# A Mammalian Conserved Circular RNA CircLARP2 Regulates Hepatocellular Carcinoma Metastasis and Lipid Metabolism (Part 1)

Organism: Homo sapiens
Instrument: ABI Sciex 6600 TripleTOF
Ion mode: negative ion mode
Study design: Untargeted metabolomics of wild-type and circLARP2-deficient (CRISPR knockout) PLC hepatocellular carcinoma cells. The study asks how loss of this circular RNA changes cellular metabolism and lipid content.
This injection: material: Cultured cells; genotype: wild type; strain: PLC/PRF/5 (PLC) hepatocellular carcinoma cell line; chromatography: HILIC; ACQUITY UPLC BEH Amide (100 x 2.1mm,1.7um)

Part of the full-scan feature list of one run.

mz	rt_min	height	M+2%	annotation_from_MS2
986.012	5.27	9.8e3	-
636.050	5.27	7.7e3	-
1150.009	5.27	6.9e3	-
385.814	5.28	1.1e4	-
649.010	5.28	8.9e3	-
389.027	5.30	4.1e4	-
471.032	5.31	2.9e4	-
549.298	5.31	7.5e3	-
142.020	5.32	8.1e4	-
731.013	5.32	8.5e3	-
1149.022	5.33	1.8e4	-
822.011	5.33	9.5e3	-
567.007	5.34	8.2e3	-
903.006	5.36	4.2e4	11
985.010	5.36	3.3e4	-
1067.013	5.36	2.7e4	13
821.004	5.37	4.3e4	-
656.996	5.37	3.2e4	-
739.000	5.39	4.1e4	-
509.021	5.39	1.0e4	-
574.995	5.41	2.4e4	-
328.984	5.41	9.6e3	-
263.011	5.42	1.3e4	-
427.019	5.43	1.3e4	-
1090.974	5.43	7.3e3	-
410.986	5.44	2.3e4	-
492.988	5.44	1.6e4	-
60.018	5.46	2.0e4	-
334.050	5.51	2.5e4	-
416.053	5.51	2.3e4	-
212.055	5.51	1.1e4	-
170.043	5.53	8.0e4	-
363.073	5.53	1.4e4	-
445.080	5.53	1.0e4	-
310.099	5.54	1.0e4	-
246.058	5.54	8.6e3	-
181.073	5.54	7.3e3	-
199.069	5.55	2.4e5	-
211.000	5.55	5.3e4	-	C5H8O7P-
421.126	5.55	1.5e4	-
311.096	5.56	8.4e4	2
400.144	5.56	5.4e4	3
161.045	5.56	3.2e4	-	C6H9O5-
420.118	5.56	8.6e3	-
442.165	5.57	1.3e5	-
288.078	5.57	1.3e4	-
88.040	5.58	2.9e5	-
242.092	5.58	8.8e3	-
212.065	5.59	1.8e4	-
283.112	5.60	9.2e5	1
130.061	5.60	7.2e4	1
436.164	5.60	5.3e4	-
265.103	5.60	2.0e4	-
152.043	5.60	1.4e4	-
589.215	5.60	1.1e4	5
226.044	5.64	7.1e3	-
135.030	5.65	2.7e4	7
269.097	5.67	1.6e4	-
271.100	5.69	2.9e4	-
239.077	5.69	2.6e4	-	C8H15O8-
366.122	5.69	8.4e3	-
358.136	5.69	6.9e3	-	C12H24NO11-
257.088	5.71	1.2e4	-
200.053	5.72	1.5e4	3
473.199	5.72	1.2e4	-
572.115	5.73	1.7e4	-	C19H23N7O12P-
347.075	5.73	9.9e3	30
259.090	5.74	4.7e5	1
245.095	5.74	1.3e4	-
406.181	5.74	8.9e3	-
275.064	5.74	8.3e3	-
118.050	5.75	4.5e5	1
430.155	5.75	2.3e5	3
595.140	5.75	9.5e4	-	C20H24N10O10P-
400.129	5.75	1.5e4	4
311.097	5.75	1.3e4	-
161.045	5.75	7.9e3	-
639.347	5.79	1.7e4	8
314.132	5.79	8.6e3	-
245.042	5.81	5.0e5	1	C6H14O8P-
386.083	5.81	2.8e4	-
173.093	5.82	3.3e4	-
896.484	5.83	3.6e4	10
74.025	5.86	2.7e5	-
203.028	5.86	8.2e3	-
215.064	5.87	1.2e4	3
290.087	5.87	1.2e4	4
447.206	5.87	9.1e3	-	C18H31N4O9-
155.046	5.89	1.2e4	-
245.094	5.89	1.1e4	-
128.035	5.90	8.0e3	-
165.040	5.92	9.2e3	-
217.119	5.93	7.7e3	-
61.988	5.97	1.6e4	-
501.193	5.98	9.4e3	-
195.050	6.01	3.1e4	-	C6H12O7 [M-H]-
548.257	6.06	8.7e3	5
392.165	6.10	2.9e4	3
1054.555	6.15	1.1e4	16
797.417	6.16	1.2e4	9
245.075	6.20	3.2e4	-
231.060	6.20	1.9e4	-
361.137	6.21	3.0e4	-
375.152	6.21	2.6e4	-
197.021	6.21	1.2e4	-	C5H10O6P-
256.095	6.21	1.1e4	-	C8H19NO6P-
410.097	6.21	7.6e3	-
242.079	6.22	3.0e5	1	C7H17NO6P-
316.116	6.22	1.4e5	-	C8H20NO6P [M+CH3COO]-
171.006	6.22	2.0e4	3
78.959	6.22	1.4e4	-
256.093	6.22	1.0e4	-	C8H19NO6P-
428.107	6.22	1.0e4	-
152.996	6.22	8.5e3	-
571.129	6.23	1.6e4	-
433.190	6.23	1.2e4	-
101.025	6.23	8.0e3	-
145.013	6.23	7.9e3	-	C5H5O5-
433.196	6.25	9.1e3	-
247.039	6.29	4.9e4	-	C8H11N2O5S-
183.041	6.29	2.2e4	-
169.061	6.29	9.4e3	-
378.151	6.32	3.0e4	4
195.049	6.32	2.7e4	-
367.105	6.33	2.1e5	-
366.107	6.33	4.1e4	-
422.176	6.33	2.5e4	-	C16H28N3O10-
308.097	6.33	2.1e4	-	N-acetylneuraminate, C11H19NO9 [M-H]-
309.108	6.34	2.0e4	-
383.114	6.34	1.7e4	-	S-adenosylhomocysteine, C14H20N6O5S [M-H]-
104.035	6.34	1.5e4	-
339.085	6.34	1.3e4	-
164.039	6.34	1.2e4	-
179.056	6.35	1.2e6	1
245.113	6.35	3.6e4	-	C10H17N2O5-
61.989	6.35	2.1e4	-
131.083	6.35	1.9e4	-
534.242	6.35	1.4e4	-
168.078	6.35	1.3e4	-
128.035	6.35	1.1e4	-
174.087	6.35	1.0e4	-
177.040	6.35	9.6e3	-
154.062	6.36	1.6e5	1
239.077	6.36	1.4e5	2
161.045	6.36	8.9e4	2	C6H9O5-
359.120	6.36	2.4e4	-	C12H23O12-
182.022	6.36	2.1e4	-
333.059	6.36	1.5e4	-
87.008	6.36	9.5e3	-
159.030	6.36	7.5e3	-
267.096	6.36	7.0e3	-
374.084	6.37	9.7e3	-
137.036	6.37	7.1e3	-
333.055	6.38	1.2e4	-
214.048	6.39	1.3e6	-	C5H13NO6P-
78.958	6.39	3.7e4	-
152.996	6.39	1.6e4	-
216.053	6.39	1.5e4	-
140.012	6.40	2.8e4	-
451.085	6.41	1.0e5	4
688.122	6.41	2.4e4	-
925.166	6.41	1.8e4	11
556.162	6.44	1.9e4	9
218.066	6.44	1.1e4	-
391.099	6.47	2.8e4	-
117.018	6.47	2.0e4	-
408.162	6.47	1.7e4	-
433.195	6.47	1.7e4	4
338.046	6.47	9.2e3	-	C10H16N3O6S2-
73.030	6.47	7.1e3	-
634.067	6.50	9.7e3	6
154.062	6.54	1.5e5	-
331.112	6.54	5.6e4	2	histidine, C6H9N3O2 [2M+Na-2H]-
239.039	6.54	8.1e3	-
188.055	6.58	2.1e5	1
170.046	6.58	2.3e4	-
144.066	6.58	1.1e4	-
267.071	6.63	1.1e4	-
315.079	6.64	2.5e4	-
337.062	6.64	8.2e3	-
146.045	6.66	4.6e5	1
128.035	6.66	1.0e5	-
102.056	6.66	5.2e4	-
445.159	6.67	2.5e4	6
343.074	6.67	1.6e4	-
174.040	6.68	1.4e6	1
130.051	6.68	1.1e5	-	C5H8NO3-
114.020	6.68	4.1e4	-
88.040	6.68	3.9e4	-
156.030	6.68	3.6e4	-
115.003	6.68	1.0e4	-
168.028	6.68	7.2e3	-
371.068	6.69	1.3e4	-
231.063	6.70	2.4e5	2
275.088	6.70	1.5e4	-	C10H15N2O7-
187.072	6.70	8.9e3	-	C7H11N2O4-
405.163	6.72	8.2e3	5	C15H25N4O9-
261.072	6.74	3.7e5	1
147.030	6.74	3.3e4	2
129.020	6.74	2.2e4	-
